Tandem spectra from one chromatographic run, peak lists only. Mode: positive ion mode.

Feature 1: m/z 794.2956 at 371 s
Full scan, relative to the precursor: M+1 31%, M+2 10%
104.1042:7 221.0112:1 272.1253:1 280.0874:16 361.1994:4 535.5363:1 537.1993:83 794.2950:100

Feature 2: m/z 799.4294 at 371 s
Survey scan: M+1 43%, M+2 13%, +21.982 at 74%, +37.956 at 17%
104.0985:2 258.1010:2 280.0874:3 354.1621:2 354.1806:2 453.2549:3 524.2794:5 537.1993:6 623.3495:12 623.3671:6 623.3951:5 710.3575:5 710.3875:3 710.4062:5 794.2317:3 794.2634:5 794.3030:12 799.4320:100

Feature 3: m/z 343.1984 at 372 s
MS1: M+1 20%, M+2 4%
56.0498:8 71.0691:18 86.0934:100 88.0827:1 104.1042:4 139.0089:1 139.0238:1 211.1179:1 221.0070:1

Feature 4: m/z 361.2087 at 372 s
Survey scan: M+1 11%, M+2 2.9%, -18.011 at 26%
60.0829:3 86.0947:1 104.1071:100 315.1260:1

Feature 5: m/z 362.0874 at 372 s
60.0829:6 70.0622:1 71.0691:1 86.0999:9 104.1056:100 105.1074:39 164.9299:3 166.0562:3 198.9716:15 221.0217:28 228.9784:4 266.0950:3 266.1088:4 266.9943:4 280.0827:7 285.0028:3 344.0669:6 344.0930:3

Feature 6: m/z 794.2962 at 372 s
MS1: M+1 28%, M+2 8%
104.1071:4 272.1207:1 280.0921:11 361.2074:2 537.1927:90 794.2990:100

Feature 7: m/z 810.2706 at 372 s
104.1114:4 236.9958:4 280.0968:3 296.0634:56 361.2154:3 537.1960:10 551.4341:2 553.1744:100 794.2832:21 794.3307:2 807.7295:2 810.2795:43

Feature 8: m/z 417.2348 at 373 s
60.0775:4 86.0947:2 101.0586:4 101.0642:4 104.1028:2 105.1074:2 160.1325:100 221.0196:2 258.1055:2 280.0827:2 280.1086:2 296.0658:2

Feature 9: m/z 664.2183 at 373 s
104.1028:13 104.1171:4 207.2058:4 221.0217:9 279.2133:4 280.0969:100 281.0973:4 361.2127:18 361.2208:4 407.1081:56 456.0775:29 456.1046:18 500.0734:4 500.0986:9 524.0478:4 537.1798:69 545.1626:13 559.1927:9

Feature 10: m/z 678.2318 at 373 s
104.1042:20 207.1956:7 280.0874:100 361.2101:20 421.1312:61 456.0445:14 456.0685:20 456.0805:47 537.1896:76 545.1462:20 545.1659:14 550.9623:7 559.1528:7 678.2352:83

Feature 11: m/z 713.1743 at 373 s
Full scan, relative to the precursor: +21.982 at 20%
104.1071:34 221.0133:3 280.0874:59 361.1460:3 361.2047:10 361.2101:3 361.2234:10 366.1516:3 456.0745:34 456.1075:10 537.1993:21 537.2319:13 545.1593:10 545.1757:3 654.0919:3 713.1805:100

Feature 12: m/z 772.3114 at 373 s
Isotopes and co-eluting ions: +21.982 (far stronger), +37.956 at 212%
104.1057:2 258.1100:15 361.2127:2 513.6133:1 515.2069:100

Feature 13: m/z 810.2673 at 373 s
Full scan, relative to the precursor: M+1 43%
104.1071:3 236.9894:1 296.0634:50 361.1887:1 361.2208:2 515.2101:1 529.2268:1 551.4176:1 553.1613:100 807.7017:1 807.7935:1 810.2676:46

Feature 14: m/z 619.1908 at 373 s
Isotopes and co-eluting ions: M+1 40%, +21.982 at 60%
104.0985:43 207.1977:14 258.1123:28 280.0733:28 280.0969:100 281.0949:14 296.0537:14 302.0950:14 361.2101:28 362.0786:28 456.0625:43 456.1075:14 523.2182:14 537.1700:71 537.2059:43

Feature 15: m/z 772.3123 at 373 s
104.1085:2 258.1078:18 361.2181:1 515.2101:100

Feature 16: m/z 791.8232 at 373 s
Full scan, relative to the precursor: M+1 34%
104.1028:18 280.0898:18 515.2037:100 515.2292:18 534.2136:18 662.7167:18 663.2161:18 663.2523:37 663.7518:18

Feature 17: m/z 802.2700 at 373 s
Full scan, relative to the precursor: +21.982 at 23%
104.1028:7 104.1114:7 280.1016:15 296.0440:7 296.0634:22 296.0827:7 316.1646:7 486.1039:7 537.1798:29 537.2091:15 545.1724:50 545.1888:41 553.1216:7 553.1613:29 553.1877:15 794.2437:15 794.3149:37 802.2755:100

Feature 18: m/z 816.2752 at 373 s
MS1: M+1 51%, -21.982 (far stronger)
86.1012:75 104.1028:50 104.1114:50 207.2037:50 280.0945:25 343.1917:50 361.2047:25 488.0949:25 537.1635:25 537.2123:50 713.1281:25 713.1805:75 731.2275:25 745.1821:75 745.2281:100 745.2549:25 794.2437:25

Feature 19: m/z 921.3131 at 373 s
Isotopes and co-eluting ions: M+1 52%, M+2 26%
104.1085:11 407.1166:11 515.2005:11 537.1733:21 537.2059:32 662.1706:11 664.2043:100 664.2369:88 713.1318:11 713.1580:11 713.2144:21 794.2714:21 794.2991:32 794.3387:32 796.2845:11 802.2237:21 802.2993:21

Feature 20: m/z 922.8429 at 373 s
280.0945:8 361.2101:4 515.1942:4 537.1667:15 537.1896:23 537.2319:4 538.1736:4 664.2189:8 664.2515:8 665.2007:4 665.2514:4 666.2086:4 791.7744:4 794.2991:100 795.2737:8 795.3014:12 795.3331:8 921.3159:8

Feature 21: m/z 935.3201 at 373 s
361.1754:17 537.1700:17 537.2059:35 678.0961:17 678.1913:69 678.2315:86 678.2828:86 713.2181:17 794.2753:35 794.3268:35 795.2657:17 802.2476:17 811.2759:17 935.3119:100

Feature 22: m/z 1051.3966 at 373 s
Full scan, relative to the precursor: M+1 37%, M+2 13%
537.1961:2 794.2991:58 1048.1282:1 1051.3972:100

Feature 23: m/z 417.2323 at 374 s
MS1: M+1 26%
60.0840:4 101.0643:4 104.1100:6 105.1132:2 160.1379:100 221.0177:6 223.0802:2 223.8869:2 223.9016:2 224.1140:4 225.8487:2 225.8656:2 226.2374:2 236.9744:2 280.0759:2 280.1088:4 417.2360:2

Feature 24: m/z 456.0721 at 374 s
86.0935:6 104.1029:13 198.9718:6 221.0135:25 258.1057:6 279.2252:6 280.0971:100

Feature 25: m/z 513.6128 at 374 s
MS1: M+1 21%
104.1029:50 258.0967:50 258.1147:100 280.0829:50

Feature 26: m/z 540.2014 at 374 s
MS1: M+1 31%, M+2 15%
104.1057:41 105.1089:21 221.0114:21 222.0174:10 223.0173:10 224.0194:10 258.1125:10 265.0991:21 280.0971:41 281.1022:70 282.0808:31 282.1020:100 283.0942:93 309.1085:10 463.1333:10 522.1680:10 522.2162:10

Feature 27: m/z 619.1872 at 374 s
104.1029:47 118.1248:16 198.9658:16 207.2100:31 258.0945:16 258.1125:16 280.0924:100 280.1112:16 361.2077:31 362.0708:16 362.0922:16 456.0719:47 456.1049:16 523.1768:16 537.1542:16 537.1835:31 537.2160:31

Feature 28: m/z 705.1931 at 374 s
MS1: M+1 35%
104.1086:100 258.1035:25 280.0759:50 280.0947:100 361.1997:25 448.0737:50 448.0856:50 448.1302:50 478.0454:25 537.1737:50 537.2160:75 545.1531:25

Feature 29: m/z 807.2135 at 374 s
104.1014:29 280.0759:58 280.0853:100 361.1943:15 361.2291:15 506.1159:44 506.1570:29 515.2137:29 537.1639:29 537.1998:73 545.1335:29 545.1860:29 550.1121:73 550.1484:44 634.2205:15 763.2470:58 763.2742:29 763.2820:15

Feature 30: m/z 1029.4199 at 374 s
104.1072:5 258.0967:3 361.1890:3 515.1978:100 772.1475:5 772.1983:3 772.3193:71 794.2720:3 795.3099:5 1026.2437:3 1029.4243:100

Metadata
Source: Homo sapiens
Instrument: ABI Sciex 6600 TripleTOF
Study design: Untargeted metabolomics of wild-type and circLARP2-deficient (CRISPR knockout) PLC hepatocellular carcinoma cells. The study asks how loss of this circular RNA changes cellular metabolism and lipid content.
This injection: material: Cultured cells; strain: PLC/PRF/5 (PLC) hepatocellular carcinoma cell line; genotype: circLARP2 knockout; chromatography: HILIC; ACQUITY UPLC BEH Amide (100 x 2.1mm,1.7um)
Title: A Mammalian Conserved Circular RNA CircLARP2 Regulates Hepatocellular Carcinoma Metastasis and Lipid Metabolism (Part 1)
